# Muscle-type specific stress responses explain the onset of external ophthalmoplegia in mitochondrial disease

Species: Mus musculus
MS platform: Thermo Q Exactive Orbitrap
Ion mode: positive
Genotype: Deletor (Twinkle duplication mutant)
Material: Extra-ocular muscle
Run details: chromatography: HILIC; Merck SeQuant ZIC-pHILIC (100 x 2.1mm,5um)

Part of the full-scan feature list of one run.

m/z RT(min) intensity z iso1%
64.016 7.22 1.1e5 - -
123.076 7.22 7.8e4 - -
275.052 7.24 1.3e5 - -
61.041 7.26 1.0e6 - -
122.075 7.26 3.2e5 - -
381.070 7.26 2.9e5 - -
129.102 7.26 1.9e5 - -
232.111 7.26 1.1e5 - -
162.149 7.26 8.7e4 - -
82.053 7.28 1.8e6 - -
116.107 7.28 8.1e5 - -
364.136 7.28 5.6e5 1 13
455.188 7.28 4.2e5 - -
61.027 7.28 3.1e5 - -
61.045 7.28 1.8e5 - -
199.157 7.28 8.2e4 - -
60.081 7.28 8.0e4 - -
145.099 7.28 7.9e4 - -
112.050 7.30 1.2e6 - -
58.065 7.30 8.8e5 - -
148.097 7.30 5.6e5 - -
184.064 7.30 3.5e5 - -
200.085 7.30 2.2e5 - -
166.053 7.30 1.8e5 - -
259.079 7.32 2.0e5 - -
59.049 7.32 8.1e4 - -
228.098 7.34 1.2e6 1 10
61.042 7.34 4.5e5 - -
132.096 7.34 3.3e5 - -
146.980 7.34 2.3e5 - -
340.160 7.34 1.4e5 - -
85.028 7.36 7.2e5 - -
237.097 7.36 5.9e5 - -
219.086 7.36 5.0e5 - -
137.042 7.36 2.4e5 - -
244.111 7.36 2.0e5 - -
154.107 7.36 1.9e5 - -
159.113 7.38 4.4e5 - -
61.042 7.38 3.3e5 - -
360.106 7.38 3.1e5 - -
